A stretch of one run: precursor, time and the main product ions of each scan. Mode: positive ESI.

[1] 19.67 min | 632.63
m/z=218.88; intensity=8 | m/z=221.12; intensity=10 | m/z=222.93; intensity=28 | m/z=239.25; intensity=10 | m/z=243.24; intensity=8 | m/z=265.20; intensity=9 | m/z=283.40; intensity=16 | m/z=297.25; intensity=4 | m/z=327.26; intensity=9 | m/z=329.27; intensity=9 | m/z=351.32; intensity=5 | m/z=371.38; intensity=8 | m/z=373.12; intensity=5 | m/z=387.24; intensity=6 | m/z=399.18; intensity=8 | m/z=417.41; intensity=100 | m/z=418.39; intensity=11 | m/z=457.31; intensity=31 | m/z=458.49; intensity=3 | m/z=531.50; intensity=6 | m/z=615.46; intensity=8 | m/z=616.50; intensity=5

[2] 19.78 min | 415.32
m/z=116.99; intensity=2 | m/z=128.97; intensity=3 | m/z=131.02; intensity=8 | m/z=143.96; intensity=4 | m/z=147.00; intensity=4 | m/z=157.03; intensity=4 | m/z=158.98; intensity=100 | m/z=159.98; intensity=8 | m/z=161.03; intensity=3 | m/z=189.08; intensity=3 | m/z=199.22; intensity=3 | m/z=217.17; intensity=23 | m/z=239.21; intensity=24 | m/z=257.17; intensity=2 | m/z=299.25; intensity=37 | m/z=315.24; intensity=3 | m/z=355.32; intensity=58 | m/z=356.40; intensity=7

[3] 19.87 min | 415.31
m/z=117.03; intensity=2 | m/z=130.29; intensity=3 | m/z=131.04; intensity=7 | m/z=143.95; intensity=5 | m/z=147.07; intensity=2 | m/z=157.04; intensity=7 | m/z=159.09; intensity=100 | m/z=160.15; intensity=3 | m/z=161.12; intensity=5 | m/z=173.16; intensity=4 | m/z=175.14; intensity=3 | m/z=176.98; intensity=3 | m/z=189.23; intensity=3 | m/z=199.07; intensity=4 | m/z=217.17; intensity=20 | m/z=218.04; intensity=3 | m/z=239.15; intensity=20 | m/z=299.25; intensity=28 | m/z=355.26; intensity=63 | m/z=356.40; intensity=12

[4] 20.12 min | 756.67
m/z=331.39; intensity=3 | m/z=407.22; intensity=6 | m/z=429.41; intensity=2 | m/z=447.45; intensity=10 | m/z=461.48; intensity=8 | m/z=463.33; intensity=8 | m/z=653.60; intensity=13 | m/z=671.51; intensity=100 | m/z=672.15; intensity=2 | m/z=689.54; intensity=92 | m/z=707.50; intensity=7

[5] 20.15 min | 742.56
m/z=349.21; intensity=7 | m/z=387.39; intensity=2 | m/z=431.40; intensity=3 | m/z=443.45; intensity=4 | m/z=447.37; intensity=5 | m/z=449.38; intensity=26 | m/z=461.32; intensity=10 | m/z=531.42; intensity=2 | m/z=603.54; intensity=4 | m/z=621.66; intensity=6 | m/z=639.59; intensity=11 | m/z=643.68; intensity=7 | m/z=657.53; intensity=100 | m/z=671.71; intensity=2 | m/z=675.55; intensity=72 | m/z=693.57; intensity=2 | m/z=711.50; intensity=2 | m/z=742.74; intensity=3

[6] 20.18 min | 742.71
m/z=429.44; intensity=3 | m/z=431.52; intensity=2 | m/z=447.39; intensity=2 | m/z=449.37; intensity=34 | m/z=461.44; intensity=14 | m/z=531.48; intensity=3 | m/z=621.57; intensity=3 | m/z=639.62; intensity=18 | m/z=643.57; intensity=4 | m/z=657.53; intensity=100 | m/z=658.42; intensity=6 | m/z=675.46; intensity=57 | m/z=693.52; intensity=3

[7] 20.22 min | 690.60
m/z=223.12; intensity=24 | m/z=239.12; intensity=20 | m/z=257.13; intensity=22 | m/z=267.09; intensity=8 | m/z=308.60; intensity=7 | m/z=309.37; intensity=16 | m/z=311.26; intensity=7 | m/z=327.48; intensity=43 | m/z=329.41; intensity=17 | m/z=332.19; intensity=11 | m/z=373.14; intensity=18 | m/z=407.40; intensity=7 | m/z=415.31; intensity=8 | m/z=417.37; intensity=100 | m/z=419.76; intensity=10 | m/z=447.57; intensity=7 | m/z=449.15; intensity=7 | m/z=462.66; intensity=10 | m/z=475.25; intensity=33 | m/z=515.45; intensity=9 | m/z=654.68; intensity=14 | m/z=672.45; intensity=59

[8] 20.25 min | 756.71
m/z=349.31; intensity=3 | m/z=407.38; intensity=8 | m/z=429.48; intensity=4 | m/z=447.43; intensity=11 | m/z=461.42; intensity=9 | m/z=463.42; intensity=8 | m/z=653.46; intensity=12 | m/z=671.56; intensity=100 | m/z=689.51; intensity=71 | m/z=707.60; intensity=11

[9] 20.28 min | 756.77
m/z=407.41; intensity=3 | m/z=429.44; intensity=5 | m/z=447.42; intensity=13 | m/z=461.46; intensity=9 | m/z=463.39; intensity=12 | m/z=545.38; intensity=2 | m/z=582.15; intensity=2 | m/z=653.53; intensity=14 | m/z=671.57; intensity=100 | m/z=672.63; intensity=5 | m/z=689.54; intensity=90 | m/z=707.72; intensity=9

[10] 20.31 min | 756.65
m/z=407.45; intensity=8 | m/z=429.31; intensity=4 | m/z=447.41; intensity=6 | m/z=461.47; intensity=14 | m/z=463.44; intensity=13 | m/z=497.49; intensity=2 | m/z=545.49; intensity=6 | m/z=653.59; intensity=9 | m/z=671.55; intensity=100 | m/z=689.55; intensity=90 | m/z=707.39; intensity=4

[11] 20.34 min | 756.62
m/z=349.27; intensity=3 | m/z=407.35; intensity=8 | m/z=411.69; intensity=2 | m/z=429.36; intensity=6 | m/z=447.29; intensity=20 | m/z=461.31; intensity=5 | m/z=463.36; intensity=13 | m/z=545.24; intensity=3 | m/z=635.58; intensity=2 | m/z=653.54; intensity=12 | m/z=671.51; intensity=100 | m/z=689.53; intensity=79 | m/z=707.53; intensity=15

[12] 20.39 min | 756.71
m/z=265.22; intensity=3 | m/z=429.22; intensity=5 | m/z=447.51; intensity=10 | m/z=461.36; intensity=7 | m/z=463.40; intensity=5 | m/z=529.51; intensity=3 | m/z=635.48; intensity=2 | m/z=653.64; intensity=9 | m/z=671.47; intensity=100 | m/z=689.52; intensity=70 | m/z=707.59; intensity=11

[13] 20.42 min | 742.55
m/z=331.20; intensity=2 | m/z=391.44; intensity=3 | m/z=447.60; intensity=3 | m/z=449.36; intensity=24 | m/z=461.50; intensity=8 | m/z=515.46; intensity=2 | m/z=603.31; intensity=2 | m/z=621.50; intensity=5 | m/z=639.52; intensity=10 | m/z=643.60; intensity=4 | m/z=657.56; intensity=100 | m/z=675.52; intensity=43 | m/z=693.48; intensity=3 | m/z=707.81; intensity=4

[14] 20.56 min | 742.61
m/z=265.18; intensity=5 | m/z=273.46; intensity=3 | m/z=313.35; intensity=2 | m/z=353.33; intensity=3 | m/z=407.35; intensity=11 | m/z=431.42; intensity=10 | m/z=447.41; intensity=5 | m/z=449.48; intensity=25 | m/z=461.55; intensity=16 | m/z=469.35; intensity=6 | m/z=487.36; intensity=2 | m/z=491.51; intensity=3 | m/z=515.76; intensity=2 | m/z=595.87; intensity=3 | m/z=613.33; intensity=2 | m/z=621.71; intensity=10 | m/z=631.55; intensity=2 | m/z=639.54; intensity=24 | m/z=643.64; intensity=8 | m/z=657.57; intensity=100 | m/z=675.49; intensity=75 | m/z=724.69; intensity=2

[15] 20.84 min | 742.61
m/z=265.38; intensity=3 | m/z=287.37; intensity=2 | m/z=349.39; intensity=3 | m/z=389.34; intensity=2 | m/z=407.21; intensity=4 | m/z=413.20; intensity=3 | m/z=447.47; intensity=3 | m/z=449.37; intensity=23 | m/z=461.45; intensity=13 | m/z=497.20; intensity=4 | m/z=577.60; intensity=5 | m/z=595.56; intensity=2 | m/z=615.36; intensity=4 | m/z=621.65; intensity=3 | m/z=631.23; intensity=5 | m/z=639.49; intensity=16 | m/z=656.36; intensity=4 | m/z=657.60; intensity=100 | m/z=675.50; intensity=91 | m/z=676.48; intensity=2 | m/z=693.37; intensity=4 | m/z=725.53; intensity=2

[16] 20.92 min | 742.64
m/z=365.26; intensity=2 | m/z=443.42; intensity=4 | m/z=447.43; intensity=5 | m/z=448.81; intensity=4 | m/z=449.42; intensity=15 | m/z=461.44; intensity=24 | m/z=495.70; intensity=2 | m/z=515.37; intensity=2 | m/z=524.68; intensity=2 | m/z=531.57; intensity=5 | m/z=621.46; intensity=6 | m/z=639.56; intensity=20 | m/z=643.66; intensity=8 | m/z=657.58; intensity=100 | m/z=675.55; intensity=90 | m/z=676.55; intensity=3 | m/z=693.49; intensity=13 | m/z=699.66; intensity=2

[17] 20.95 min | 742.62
m/z=303.41; intensity=2 | m/z=349.23; intensity=3 | m/z=389.42; intensity=4 | m/z=407.52; intensity=5 | m/z=429.55; intensity=4 | m/z=449.35; intensity=35 | m/z=461.46; intensity=17 | m/z=531.36; intensity=2 | m/z=603.49; intensity=3 | m/z=613.46; intensity=3 | m/z=621.60; intensity=5 | m/z=639.64; intensity=21 | m/z=643.54; intensity=12 | m/z=657.65; intensity=100 | m/z=675.44; intensity=67 | m/z=693.69; intensity=6

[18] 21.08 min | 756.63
m/z=353.58; intensity=3 | m/z=407.21; intensity=3 | m/z=429.49; intensity=7 | m/z=447.37; intensity=8 | m/z=461.53; intensity=11 | m/z=463.37; intensity=5 | m/z=495.48; intensity=3 | m/z=527.47; intensity=3 | m/z=653.69; intensity=4 | m/z=657.46; intensity=4 | m/z=671.55; intensity=100 | m/z=689.51; intensity=69 | m/z=707.52; intensity=14

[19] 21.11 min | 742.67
m/z=303.44; intensity=3 | m/z=349.27; intensity=5 | m/z=369.18; intensity=4 | m/z=387.18; intensity=3 | m/z=407.55; intensity=10 | m/z=449.37; intensity=18 | m/z=455.85; intensity=2 | m/z=461.38; intensity=15 | m/z=561.38; intensity=2 | m/z=573.36; intensity=3 | m/z=621.65; intensity=4 | m/z=639.60; intensity=19 | m/z=643.44; intensity=5 | m/z=657.58; intensity=100 | m/z=675.54; intensity=50

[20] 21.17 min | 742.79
m/z=349.34; intensity=2 | m/z=405.39; intensity=3 | m/z=413.49; intensity=4 | m/z=429.48; intensity=3 | m/z=431.38; intensity=4 | m/z=447.54; intensity=4 | m/z=449.35; intensity=22 | m/z=461.38; intensity=14 | m/z=462.49; intensity=4 | m/z=513.39; intensity=4 | m/z=531.45; intensity=4 | m/z=603.69; intensity=4 | m/z=621.48; intensity=6 | m/z=639.39; intensity=22 | m/z=643.63; intensity=5 | m/z=657.47; intensity=100 | m/z=658.57; intensity=10 | m/z=675.53; intensity=63 | m/z=676.77; intensity=9 | m/z=707.63; intensity=4 | m/z=717.60; intensity=3 | m/z=725.12; intensity=4

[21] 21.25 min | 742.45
m/z=233.06; intensity=2 | m/z=365.16; intensity=3 | m/z=371.43; intensity=2 | m/z=407.62; intensity=7 | m/z=443.25; intensity=2 | m/z=447.69; intensity=3 | m/z=449.42; intensity=22 | m/z=461.42; intensity=13 | m/z=487.31; intensity=3 | m/z=621.74; intensity=11 | m/z=639.55; intensity=17 | m/z=643.64; intensity=10 | m/z=657.63; intensity=100 | m/z=675.67; intensity=72 | m/z=689.65; intensity=5 | m/z=693.72; intensity=5 | m/z=724.75; intensity=3

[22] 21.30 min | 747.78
m/z=703.64; intensity=12 | m/z=704.67; intensity=6 | m/z=729.59; intensity=100 | m/z=730.66; intensity=37 | m/z=738.39; intensity=3

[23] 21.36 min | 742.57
m/z=349.27; intensity=3 | m/z=389.28; intensity=4 | m/z=407.31; intensity=4 | m/z=447.35; intensity=3 | m/z=449.40; intensity=35 | m/z=461.38; intensity=22 | m/z=531.36; intensity=3 | m/z=603.45; intensity=3 | m/z=621.64; intensity=6 | m/z=639.53; intensity=26 | m/z=643.41; intensity=8 | m/z=657.60; intensity=100 | m/z=675.56; intensity=74 | m/z=689.58; intensity=3 | m/z=693.63; intensity=4

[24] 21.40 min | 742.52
m/z=443.36; intensity=5 | m/z=447.36; intensity=2 | m/z=449.40; intensity=34 | m/z=461.43; intensity=14 | m/z=513.61; intensity=2 | m/z=531.28; intensity=3 | m/z=621.29; intensity=3 | m/z=639.55; intensity=18 | m/z=643.55; intensity=5 | m/z=657.53; intensity=100 | m/z=675.50; intensity=53 | m/z=693.31; intensity=4

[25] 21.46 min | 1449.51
m/z=469.43; intensity=4 | m/z=639.74; intensity=3 | m/z=641.87; intensity=5 | m/z=657.72; intensity=4 | m/z=689.49; intensity=12 | m/z=861.66; intensity=8 | m/z=1117.74; intensity=5 | m/z=1278.05; intensity=3 | m/z=1295.80; intensity=39 | m/z=1296.43; intensity=4 | m/z=1313.94; intensity=100 | m/z=1327.63; intensity=5 | m/z=1331.75; intensity=13 | m/z=1345.90; intensity=79 | m/z=1346.51; intensity=4 | m/z=1364.00; intensity=3 | m/z=1381.90; intensity=15

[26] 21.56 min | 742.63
m/z=349.49; intensity=2 | m/z=407.29; intensity=4 | m/z=429.44; intensity=2 | m/z=431.51; intensity=2 | m/z=449.42; intensity=15 | m/z=461.40; intensity=8 | m/z=639.54; intensity=18 | m/z=643.65; intensity=5 | m/z=657.52; intensity=100 | m/z=675.42; intensity=56 | m/z=693.68; intensity=7

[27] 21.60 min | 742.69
m/z=269.17; intensity=5 | m/z=349.61; intensity=2 | m/z=371.40; intensity=2 | m/z=407.36; intensity=7 | m/z=443.51; intensity=5 | m/z=447.51; intensity=6 | m/z=449.33; intensity=39 | m/z=461.36; intensity=19 | m/z=462.14; intensity=3 | m/z=531.39; intensity=6 | m/z=585.71; intensity=2 | m/z=595.14; intensity=3 | m/z=595.83; intensity=3 | m/z=639.60; intensity=26 | m/z=643.66; intensity=5 | m/z=657.60; intensity=100 | m/z=658.67; intensity=8 | m/z=675.45; intensity=58 | m/z=676.46; intensity=3 | m/z=699.55; intensity=4 | m/z=724.41; intensity=2

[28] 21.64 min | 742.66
m/z=317.20; intensity=3 | m/z=321.24; intensity=4 | m/z=349.37; intensity=4 | m/z=407.60; intensity=3 | m/z=413.40; intensity=3 | m/z=415.57; intensity=2 | m/z=429.53; intensity=5 | m/z=449.36; intensity=37 | m/z=461.48; intensity=14 | m/z=471.68; intensity=3 | m/z=513.67; intensity=3 | m/z=515.45; intensity=3 | m/z=531.47; intensity=3 | m/z=577.38; intensity=3 | m/z=621.57; intensity=10 | m/z=639.65; intensity=27 | m/z=640.79; intensity=3 | m/z=643.73; intensity=22 | m/z=657.62; intensity=100 | m/z=675.55; intensity=68 | m/z=724.67; intensity=4 | m/z=725.32; intensity=4

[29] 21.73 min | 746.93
m/z=685.79; intensity=3 | m/z=697.52; intensity=6 | m/z=703.62; intensity=13 | m/z=729.68; intensity=100 | m/z=737.51; intensity=3 | m/z=738.18; intensity=2 | m/z=739.08; intensity=2

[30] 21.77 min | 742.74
m/z=285.27; intensity=3 | m/z=331.23; intensity=4 | m/z=349.39; intensity=6 | m/z=411.38; intensity=3 | m/z=413.61; intensity=4 | m/z=447.28; intensity=4 | m/z=449.39; intensity=24 | m/z=461.44; intensity=14 | m/z=523.57; intensity=4 | m/z=531.18; intensity=9 | m/z=595.01; intensity=4 | m/z=613.54; intensity=5 | m/z=621.75; intensity=5 | m/z=639.57; intensity=26 | m/z=643.69; intensity=7 | m/z=657.03; intensity=18 | m/z=657.65; intensity=100 | m/z=658.62; intensity=13 | m/z=675.55; intensity=76 | m/z=676.46; intensity=5 | m/z=693.47; intensity=9 | m/z=694.59; intensity=4

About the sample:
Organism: Celastrus orbiculatus
Instrument: Thermo LTQ
Study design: Fractions and isolated compounds from Celastrus orbiculatus were analysed by mass spectrometry, focusing on dihydroagarofuran sesquiterpenoids. No comparison between experimental groups is defined.
Study: 20200424 Celastrace orbiculatus CBNU
